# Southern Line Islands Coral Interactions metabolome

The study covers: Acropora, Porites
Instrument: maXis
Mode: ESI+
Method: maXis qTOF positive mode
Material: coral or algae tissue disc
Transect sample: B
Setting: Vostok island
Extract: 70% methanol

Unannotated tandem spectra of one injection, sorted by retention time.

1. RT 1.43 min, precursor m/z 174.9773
106.9607 / 37;
115.9670 / 41;
120.9443 / 30;
122.9501 / 74;
134.9467 / 41;
138.9493 / 100;
139.9469 / 30;
140.9457 / 25;
141.0722 / 52;
143.0792 / 22;
156.9618 / 61;
157.9624 / 25;
158.9595 / 25;
158.9676 / 24;
158.9726 / 30

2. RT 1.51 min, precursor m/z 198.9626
96.9378 / 25;
101.9469 / 14;
104.9611 / 28;
105.0712 / 26;
114.9575 / 36;
116.9270 / 16;
116.9786 / 20;
120.9558 / 37;
122.9423 / 34;
124.8697 / 15;
125.0010 / 36;
130.9879 / 31;
134.9860 / 35;
135.0114 / 40;
138.9580 / 66;
139.9516 / 31;
140.9606 / 47;
142.0739 / 26;
142.9563 / 45;
144.9062 / 35;
150.9528 / 16;
152.9523 / 35;
156.9596 / 100;
158.9679 / 41;
161.9191 / 14;
174.9814 / 34;
176.0818 / 12;
176.1532 / 34;
176.9809 / 38;
179.1667 / 11;
183.1016 / 36;
186.9214 / 29;
192.9889 / 27;
194.9097 / 32

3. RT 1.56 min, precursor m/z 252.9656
62.0725 / 21;
119.8941 / 32;
131.9372 / 14;
134.9421 / 31;
136.9308 / 29;
139.0748 / 27;
141.1054 / 13;
156.9775 / 27;
158.9772 / 20;
159.8190 / 7;
165.8967 / 14;
168.9768 / 28;
173.9335 / 30;
174.9639 / 25;
174.9903 / 16;
176.9916 / 21;
192.0197 / 23;
198.9308 / 100;
198.9878 / 21;
199.9238 / 25;
200.9304 / 29;
205.9171 / 23;
216.9371 / 55;
218.9168 / 21;
218.9403 / 16;
234.9503 / 53;
235.9521 / 27;
237.9449 / 25;
252.9665 / 18

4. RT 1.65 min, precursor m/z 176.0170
88.0119 / 29;
88.9836 / 39;
106.9873 / 30;
116.9807 / 28;
117.9331 / 34;
119.8874 / 16;
120.9489 / 26;
122.9492 / 27;
123.9794 / 22;
134.9142 / 14;
134.9443 / 27;
136.9702 / 25;
137.9760 / 20;
138.9536 / 100;
139.9491 / 31;
140.8500 / 15;
140.9610 / 36;
141.0036 / 17;
150.9421 / 24;
156.9636 / 35;
157.9523 / 22

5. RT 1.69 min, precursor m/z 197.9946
99.9313 / 16;
102.9530 / 23;
106.9915 / 21;
116.9377 / 25;
117.9298 / 19;
120.9489 / 45;
122.0612 / 8;
122.9488 / 25;
134.9416 / 15;
136.9330 / 19;
136.9703 / 21;
138.9523 / 100;
140.9516 / 15;
156.9611 / 38;
157.1355 / 6;
157.2028 / 6;
158.9670 / 37;
169.0776 / 23;
170.9669 / 15;
172.9504 / 17;
174.8954 / 10;
174.9783 / 43;
175.8944 / 16;
176.9756 / 13;
183.0935 / 15

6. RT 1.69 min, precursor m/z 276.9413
84.9764 / 44;
113.9652 / 31;
117.0927 / 21;
130.9059 / 32;
161.0162 / 51;
161.0945 / 34;
162.9286 / 31;
163.0760 / 35;
164.0535 / 23;
167.0702 / 38;
170.9617 / 36;
174.9901 / 47;
178.9989 / 26;
180.9454 / 29;
186.9268 / 42;
194.9125 / 27;
195.9197 / 35;
198.9034 / 45;
200.9183 / 38;
206.8978 / 41;
210.9511 / 100;
215.0322 / 28;
216.9380 / 71;
218.9431 / 45;
228.9048 / 31;
230.0738 / 44;
230.9319 / 44;
231.0327 / 32;
232.8453 / 21;
234.8632 / 20;
234.9640 / 33;
247.1377 / 41;
252.9600 / 33;
254.0596 / 41;
258.9429 / 23;
263.1361 / 26

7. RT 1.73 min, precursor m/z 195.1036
114.9510 / 33;
134.9419 / 30;
136.9911 / 23;
138.9545 / 61;
156.9619 / 100;
156.9981 / 37;
174.9819 / 34;
177.9034 / 13;
180.1002 / 37;
190.9618 / 15

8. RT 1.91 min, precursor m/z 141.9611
115.0557 / 43;
117.0712 / 100;
119.0347 / 39

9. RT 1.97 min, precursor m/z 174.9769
92.9029 / 25;
106.9933 / 38;
116.9291 / 42;
116.9743 / 35;
120.9489 / 27;
121.1065 / 46;
122.9489 / 39;
136.9470 / 41;
138.8823 / 49;
138.9540 / 100;
140.9587 / 24;
150.9479 / 43;
152.9597 / 40;
156.9660 / 36;
158.9612 / 36;
166.9596 / 40

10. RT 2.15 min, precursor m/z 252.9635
60.9362 / 30;
97.9931 / 40;
127.0365 / 34;
132.9703 / 28;
136.9774 / 31;
146.9354 / 31;
156.9361 / 27;
164.9828 / 16;
166.9597 / 36;
180.9214 / 25;
182.9214 / 27;
191.9233 / 33;
194.9460 / 39;
198.9279 / 47;
199.9576 / 29;
200.2222 / 14;
200.9241 / 38;
201.8428 / 20;
208.9269 / 22;
215.9497 / 31;
216.9352 / 100;
217.9432 / 36;
221.8863 / 32;
234.9540 / 66;
236.9448 / 35

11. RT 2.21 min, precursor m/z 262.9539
119.0847 / 20;
138.9621 / 31;
143.0245 / 33;
166.9314 / 21;
171.0555 / 13;
172.9767 / 10;
180.9401 / 21;
184.1427 / 17;
198.9322 / 100;
199.9322 / 23;
200.1067 / 5;
206.8664 / 28;
216.9392 / 38;
217.9460 / 30;
218.9373 / 33;
234.9517 / 14;
244.9354 / 32;
252.9886 / 24

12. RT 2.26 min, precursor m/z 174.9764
88.0137 / 30;
94.8969 / 25;
110.0098 / 14;
115.0300 / 10;
116.9345 / 60;
116.9770 / 57;
120.9466 / 30;
120.9663 / 23;
122.9466 / 35;
124.9742 / 53;
125.0209 / 31;
132.0062 / 34;
133.9265 / 21;
135.9216 / 15;
136.9306 / 34;
138.9512 / 99;
139.0018 / 34;
140.9555 / 38;
141.9528 / 29;
151.9397 / 38;
154.9425 / 26;
156.9610 / 77;
157.8872 / 30;
157.9559 / 44;
158.9593 / 29;
159.1501 / 14;
159.9747 / 23;
166.9568 / 30;
167.9536 / 27;
174.9744 / 100

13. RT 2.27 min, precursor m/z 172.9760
97.9614 / 32;
106.9646 / 26;
110.0119 / 17;
111.9598 / 19;
116.9335 / 24;
118.9260 / 12;
120.9575 / 13;
126.0333 / 23;
133.9288 / 15;
134.9442 / 24;
136.9771 / 22;
138.9542 / 42;
142.9838 / 26;
152.9521 / 13;
156.9618 / 100;
169.0179 / 23;
170.9615 / 28

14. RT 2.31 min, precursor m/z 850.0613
126.0401 / 5;
579.3145 / 23;
636.6978 / 36;
655.6748 / 20;
671.6666 / 34;
674.7082 / 30;
684.8738 / 25;
704.7091 / 22;
709.6578 / 25;
720.6807 / 21;
808.0049 / 100;
813.1476 / 10;
813.3122 / 16

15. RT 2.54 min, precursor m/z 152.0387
111.0687 / 30;
116.9291 / 100;
118.5228 / 31;
136.1144 / 30

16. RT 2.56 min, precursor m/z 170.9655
88.9799 / 35;
96.9378 / 29;
98.9746 / 31;
110.0183 / 46;
113.9397 / 31;
115.9647 / 27;
116.9313 / 100;
134.9402 / 67;
144.9852 / 31;
152.9523 / 30;
153.9903 / 30;
170.9616 / 38

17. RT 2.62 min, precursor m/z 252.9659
96.9379 / 47;
115.9691 / 37;
136.8981 / 30;
146.9715 / 33;
147.0101 / 9;
156.9750 / 33;
159.9422 / 32;
165.8992 / 23;
177.9036 / 25;
179.0283 / 44;
183.9105 / 22;
184.9646 / 25;
185.9051 / 28;
191.9397 / 20;
196.9211 / 21;
198.9304 / 100;
199.9349 / 36;
200.9296 / 29;
200.9550 / 42;
201.9154 / 33;
203.9142 / 40;
205.0839 / 33;
216.9383 / 26;
217.9401 / 33;
218.9137 / 38;
222.1382 / 21;
234.9501 / 28;
235.1225 / 25;
235.9492 / 36;
236.9296 / 31

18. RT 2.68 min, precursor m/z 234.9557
84.9012 / 31;
95.9177 / 31;
124.9343 / 27;
132.9313 / 25;
141.9577 / 10;
156.9759 / 33;
166.9648 / 29;
179.9109 / 29;
184.1562 / 12;
190.9676 / 12;
191.9149 / 30;
192.8839 / 29;
196.9156 / 24;
198.9222 / 100;
199.1703 / 12;
200.9268 / 47;
205.9342 / 28;
213.9421 / 44;
214.1780 / 43;
216.8983 / 17;
216.9337 / 23;
217.9725 / 16;
232.9608 / 20

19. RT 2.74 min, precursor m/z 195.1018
100.9546 / 24;
116.0656 / 35;
117.9299 / 25;
118.0683 / 14;
120.9577 / 33;
138.9513 / 85;
140.9541 / 21;
148.9714 / 26;
156.9651 / 100;
158.9708 / 31;
178.9884 / 21

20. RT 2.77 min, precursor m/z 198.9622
63.0943 / 25;
106.9936 / 23;
113.0090 / 35;
114.9533 / 37;
120.9511 / 29;
134.9421 / 15;
138.9526 / 62;
140.9487 / 28;
152.9524 / 32;
154.9081 / 19;
156.9655 / 88;
157.9799 / 24;
158.9596 / 33;
158.9796 / 39;
159.0625 / 7;
160.9506 / 26;
166.9777 / 22;
168.9587 / 24;
174.9685 / 100;
175.9736 / 25;
176.9784 / 21

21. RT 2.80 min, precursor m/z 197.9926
114.8403 / 27;
116.9379 / 28;
116.9745 / 25;
120.9524 / 23;
122.9513 / 22;
134.9399 / 21;
137.9716 / 18;
138.9501 / 100;
138.9693 / 29;
140.9471 / 47;
156.9633 / 24;
158.9698 / 18;
174.9803 / 18;
175.9765 / 17

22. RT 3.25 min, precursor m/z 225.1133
64.9848 / 65;
98.9589 / 40;
101.9490 / 71;
104.9591 / 65;
109.0248 / 56;
116.9292 / 56;
116.9701 / 75;
120.9589 / 100;
122.9711 / 67;
124.9010 / 40;
138.9668 / 85;
139.9422 / 91;
140.8903 / 87;
152.8687 / 69;
153.1469 / 38;
155.0766 / 47;
156.9760 / 91;
157.9775 / 67;
160.9052 / 58;
171.9000 / 55;
172.9165 / 53;
174.9482 / 91;
174.9914 / 85;
176.9308 / 62;
184.9670 / 73;
189.9678 / 60

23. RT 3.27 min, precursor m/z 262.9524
121.0715 / 61;
125.9329 / 32;
134.0211 / 38;
160.0832 / 25;
184.9376 / 42;
188.9404 / 24;
198.9311 / 100;
200.9578 / 18;
214.9242 / 20;
216.9373 / 92;
226.9248 / 27;
234.9474 / 52;
262.9521 / 35

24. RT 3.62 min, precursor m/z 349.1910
129.0386 / 61;
129.0996 / 75;
138.0604 / 51;
189.0610 / 67;
191.0998 / 49;
192.9393 / 71;
197.1643 / 56;
203.0881 / 100;
204.9331 / 61;
206.0658 / 74;
209.9379 / 69;
210.0620 / 52;
214.9127 / 56;
215.0791 / 89;
223.0589 / 54;
228.8599 / 23;
229.0165 / 66;
238.0432 / 56;
253.9045 / 84;
260.9102 / 74;
264.1155 / 44;
264.8989 / 62;
269.0288 / 56;
269.1104 / 90;
270.1791 / 25;
272.1422 / 15;
272.8848 / 64;
277.1425 / 54;
279.0875 / 57;
319.8859 / 61;
325.8546 / 59;
329.8982 / 77;
331.1465 / 54;
332.1034 / 69;
344.3946 / 54;
347.2074 / 44

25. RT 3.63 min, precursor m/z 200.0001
70.0371 / 30;
91.0534 / 23;
100.9387 / 22;
101.9510 / 29;
109.0373 / 7;
111.0060 / 27;
114.9768 / 8;
116.9776 / 40;
120.9494 / 32;
122.9467 / 29;
124.9455 / 24;
129.0680 / 34;
138.9523 / 51;
139.9493 / 31;
140.9579 / 57;
146.9427 / 27;
151.0263 / 29;
156.9697 / 100;
158.9722 / 34;
166.0480 / 24;
174.9725 / 84;
176.9864 / 28

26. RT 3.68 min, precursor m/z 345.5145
99.0955 / 37;
102.0575 / 41;
118.0769 / 26;
120.0793 / 100;
153.0361 / 25;
171.0815 / 27;
174.0910 / 30;
179.0736 / 32;
184.0455 / 27;
187.1147 / 25;
188.0961 / 25;
190.0611 / 29;
204.9814 / 29;
220.8705 / 28;
222.1175 / 26;
225.1447 / 31;
226.1545 / 28;
240.0710 / 33;
252.9000 / 32;
261.1608 / 36;
262.9425 / 33;
268.8980 / 27;
270.1397 / 32;
270.8664 / 44;
282.0611 / 25;
283.8858 / 27;
287.8802 / 34;
298.2067 / 30;
298.8463 / 27;
300.2041 / 30;
303.1383 / 24;
309.8981 / 28;
311.8844 / 32;
326.0808 / 29;
336.1451 / 37

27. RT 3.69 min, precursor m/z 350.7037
95.0542 / 37;
109.1038 / 46;
115.0878 / 45;
129.1003 / 70;
143.0983 / 29;
176.0872 / 41;
178.1054 / 32;
187.1088 / 88;
188.1072 / 39;
195.1044 / 36;
195.9058 / 34;
209.0793 / 32;
211.0264 / 38;
220.8705 / 32;
221.0717 / 42;
226.1550 / 100;
227.8973 / 46;
248.8774 / 28;
252.8810 / 37;
260.8586 / 38;
262.1266 / 38;
270.1790 / 35;
271.1554 / 30;
271.9025 / 40;
289.9574 / 28;
292.9236 / 36;
299.9104 / 36;
299.9483 / 46;
317.0940 / 56;
325.1578 / 30;
332.1830 / 47;
332.2265 / 33;
333.2830 / 39;
334.1010 / 28;
346.1955 / 28;
349.1773 / 39

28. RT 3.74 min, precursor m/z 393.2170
103.0573 / 2;
110.0706 / 4;
132.0882 / 2;
136.0751 / 2;
149.0234 / 14;
164.9164 / 2;
167.0317 / 3;
172.0879 / 3;
188.1671 / 3;
192.9835 / 3;
199.0973 / 3;
214.2538 / 2;
219.2232 / 3;
223.0738 / 2;
232.9579 / 2;
246.1159 / 3;
255.8681 / 3;
262.9297 / 2;
267.1810 / 2;
281.1728 / 2;
282.2919 / 2;
293.8919 / 3;
295.0634 / 3;
296.8747 / 4;
302.8786 / 3;
303.0369 / 3;
311.9478 / 3;
316.0813 / 3;
331.8894 / 3;
335.3684 / 2;
341.8618 / 3;
345.8588 / 3;
359.1009 / 3;
381.1343 / 2;
388.0820 / 3;
393.2114 / 100

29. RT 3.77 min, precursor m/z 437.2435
110.1041 / 64;
164.9267 / 100;
175.1168 / 64;
197.0946 / 68;
197.1253 / 68;
226.1313 / 63;
227.0690 / 71;
227.7594 / 48;
239.0824 / 63;
242.0396 / 73;
246.0068 / 66;
246.9598 / 47;
263.1107 / 63;
284.2014 / 52;
290.0119 / 55;
310.9013 / 60;
331.1358 / 61;
333.8723 / 53;
333.9632 / 48;
342.3442 / 84;
344.0477 / 71;
350.1622 / 69;
358.8937 / 68;
362.8447 / 52;
367.0308 / 52;
373.3338 / 68;
377.2047 / 63;
387.8235 / 50;
393.0855 / 60;
396.9146 / 48;
397.1565 / 48;
402.1698 / 79;
409.3380 / 63;
410.3897 / 52;
418.1757 / 58;
435.2201 / 68

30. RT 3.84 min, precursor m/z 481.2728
123.0571 / 59;
127.0409 / 45;
133.9866 / 46;
186.0897 / 44;
191.1024 / 46;
235.0982 / 36;
252.0935 / 31;
252.1946 / 53;
264.1056 / 42;
265.0574 / 46;
281.1026 / 51;
318.8400 / 64;
321.1150 / 40;
325.1542 / 54;
327.0951 / 38;
334.3375 / 59;
342.2444 / 44;
346.8438 / 50;
351.8958 / 58;
358.8820 / 42;
377.0883 / 41;
380.0314 / 49;
380.1245 / 38;
382.8300 / 35;
383.2430 / 42;
393.2153 / 33;
397.2076 / 63;
399.0224 / 76;
403.7995 / 32;
409.0758 / 33;
421.2414 / 35;
421.3435 / 46;
463.7833 / 40;
469.8422 / 44;
479.2809 / 100;
479.3114 / 32

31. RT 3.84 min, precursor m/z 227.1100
84.0360 / 21;
98.9608 / 20;
101.9509 / 51;
104.9570 / 15;
114.9639 / 22;
115.9648 / 21;
116.9378 / 18;
116.9528 / 14;
118.9501 / 14;
126.9714 / 23;
138.9621 / 22;
139.0583 / 5;
140.9824 / 33;
143.1006 / 29;
148.9470 / 17;
151.9350 / 29;
153.9978 / 26;
161.0592 / 26;
161.9698 / 21;
163.9414 / 21;
164.0313 / 25;
166.9601 / 27;
167.0497 / 9;
171.0528 / 21;
184.1076 / 30;
184.9694 / 100;
186.9650 / 21;
192.9807 / 20;
209.1196 / 12

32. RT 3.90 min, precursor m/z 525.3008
203.1505 / 63;
312.8835 / 42;
317.8991 / 46;
323.8637 / 29;
343.0146 / 100;
364.0092 / 52;
364.8793 / 97;
365.2178 / 34;
371.0182 / 91;
389.9859 / 62;
390.8510 / 97;
391.2801 / 54;
392.9787 / 63;
398.9987 / 57;
401.3318 / 75;
405.7818 / 48;
413.2700 / 52;
414.7028 / 22;
416.8740 / 48;
427.1156 / 52;
431.1602 / 29;
444.8388 / 45;
446.9486 / 63;
450.9422 / 69;
456.7680 / 20;
465.8475 / 45;
481.2439 / 58;
482.4585 / 58;
485.8568 / 37;
487.0596 / 29;
489.6634 / 43;
492.8263 / 23;
497.1214 / 51;
509.8939 / 25;
523.2381 / 48;
523.5841 / 29

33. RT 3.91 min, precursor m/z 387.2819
133.0346 / 30;
149.0249 / 28;
178.1210 / 30;
179.1243 / 30;
186.0789 / 25;
201.1245 / 37;
205.1309 / 100;
206.1143 / 34;
207.7548 / 6;
211.0612 / 33;
244.1216 / 12;
261.1417 / 30;
266.9825 / 30;
274.9105 / 33;
274.9765 / 30;
289.1650 / 31;
297.0531 / 30;
304.1095 / 20;
313.2075 / 25;
314.8687 / 17;
323.2229 / 31;
325.0073 / 25;
325.2693 / 15;
331.1211 / 29;
333.3987 / 23;
344.2062 / 18;
346.0327 / 26;
352.8673 / 28;
354.8966 / 23

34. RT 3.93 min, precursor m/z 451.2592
129.1051 / 34;
158.9922 / 30;
188.0824 / 22;
204.1160 / 24;
207.0983 / 27;
210.1224 / 25;
239.1006 / 21;
247.0596 / 32;
247.0972 / 30;
249.1444 / 25;
253.1216 / 19;
258.1014 / 26;
264.1542 / 38;
268.8752 / 28;
279.9192 / 27;
299.0389 / 28;
307.0736 / 20;
311.8563 / 22;
320.8690 / 22;
321.1221 / 26;
323.2227 / 17;
327.8370 / 21;
335.1022 / 28;
337.8476 / 19;
345.1742 / 30;
351.8435 / 19;
362.0447 / 20;
365.1453 / 22;
368.8972 / 30;
392.2017 / 26;
432.8313 / 28;
434.0702 / 19;
443.0773 / 23;
449.2274 / 25;
449.3036 / 31;
451.2550 / 100

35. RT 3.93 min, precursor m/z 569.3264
155.9079 / 58;
203.0823 / 67;
231.1054 / 62;
263.0587 / 69;
313.0489 / 73;
332.0959 / 53;
337.2004 / 75;
337.8513 / 55;
340.0498 / 53;
340.0865 / 29;
341.2032 / 35;
372.0999 / 51;
374.1067 / 78;
382.1333 / 100;
393.8352 / 60;
396.0937 / 69;
397.8623 / 87;
408.1505 / 65;
420.3310 / 55;
422.1896 / 73;
428.9106 / 64;
432.8188 / 76;
451.6565 / 67;
452.2023 / 82;
455.1656 / 58;
455.9982 / 38;
470.9041 / 55;
494.8075 / 53;
495.8396 / 47;
503.0898 / 22;
516.7885 / 89;
525.3068 / 71;
526.2743 / 65;
537.7646 / 55

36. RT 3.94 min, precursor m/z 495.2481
110.0705 / 32;
148.0666 / 29;
164.9214 / 27;
201.1247 / 27;
205.1239 / 25;
231.0993 / 27;
233.0367 / 25;
239.0821 / 28;
264.1348 / 38;
306.0143 / 29;
310.1715 / 29;
315.0982 / 22;
316.9876 / 35;
318.1048 / 36;
320.9474 / 26;
322.2252 / 40;
328.0245 / 35;
337.1748 / 33;
350.8753 / 26;
353.1439 / 27;
370.1981 / 32;
391.1303 / 22;
396.6603 / 36;
396.8229 / 28;
397.8345 / 41;
401.0685 / 33;
402.8522 / 43;
412.0763 / 26;
435.2196 / 22;
437.1192 / 24;
441.7168 / 27;
445.5189 / 29;
452.1685 / 26;
457.2188 / 25;
492.1017 / 31;
495.2433 / 100

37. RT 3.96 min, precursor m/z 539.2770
101.0266 / 31;
110.0977 / 33;
130.0307 / 49;
232.0944 / 100;
252.9126 / 28;
271.9287 / 30;
274.1189 / 34;
288.1369 / 37;
288.9179 / 33;
318.8898 / 55;
322.6683 / 26;
342.0493 / 42;
343.2245 / 30;
346.0363 / 30;
346.9996 / 34;
351.9929 / 35;
359.0667 / 39;
368.1370 / 29;
373.7950 / 39;
376.1035 / 27;
395.4830 / 72;
426.8727 / 47;
428.8571 / 33;
430.7841 / 45;
442.4994 / 34;
446.8643 / 29;
452.4775 / 55;
456.9337 / 28;
457.8914 / 45;
459.1316 / 42;
467.1584 / 30;
479.4858 / 37;
480.4887 / 30;
533.2648 / 42

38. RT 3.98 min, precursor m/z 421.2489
130.0693 / 94;
149.0200 / 65;
150.8454 / 74;
168.0881 / 67;
175.1009 / 81;
177.0764 / 87;
183.0049 / 85;
190.0475 / 72;
203.0484 / 81;
206.0886 / 59;
219.0936 / 61;
248.9027 / 72;
272.8979 / 72;
281.1061 / 59;
285.8073 / 91;
291.7430 / 100;
300.0933 / 94;
301.1630 / 76;
302.3662 / 80;
306.9099 / 65;
313.2041 / 57;
323.0727 / 63;
328.1472 / 65;
329.8765 / 68;
330.8496 / 96;
337.0618 / 94;
342.1526 / 93;
346.1328 / 70;
358.2189 / 78;
365.8495 / 74;
380.2994 / 94;
387.2160 / 59;
405.2008 / 70;
416.1104 / 67;
419.2253 / 61;
419.2974 / 61

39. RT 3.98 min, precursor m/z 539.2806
175.1220 / 33;
227.0659 / 35;
235.9719 / 25;
261.1417 / 34;
298.8705 / 30;
308.7782 / 37;
312.1342 / 27;
349.9498 / 43;
358.7880 / 30;
360.8342 / 36;
369.1537 / 32;
384.9517 / 40;
386.4750 / 100;
387.0006 / 37;
398.8279 / 39;
404.4960 / 42;
405.2448 / 49;
409.1365 / 28;
410.8412 / 24;
410.8735 / 35;
413.4392 / 46;
418.2162 / 24;
424.7743 / 29;
424.9765 / 31;
429.1789 / 37;
442.4787 / 86;
458.9102 / 26;
459.9426 / 44;
477.0486 / 37;
480.9821 / 43;
481.2615 / 27;
515.2065 / 35;
537.2947 / 27

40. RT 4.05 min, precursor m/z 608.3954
133.0871 / 100;
166.9521 / 21;
177.1167 / 18;
187.1421 / 9;
207.1042 / 22;
221.1163 / 21;
223.0560 / 20;
309.0791 / 23;
340.3915 / 24;
344.8381 / 20;
355.8723 / 16;
370.9302 / 23;
371.2906 / 22;
383.3134 / 26;
400.8257 / 14;
422.7914 / 13;
445.1035 / 15;
459.2770 / 23;
461.1044 / 19;
467.8129 / 21;
488.7964 / 6;
493.7813 / 16;
500.0370 / 13;
500.8072 / 21;
506.8471 / 19;
507.8333 / 18;
519.9156 / 10;
530.8688 / 22;
553.9561 / 26;
574.1866 / 23;
599.1859 / 7;
599.6000 / 15;
606.1876 / 19
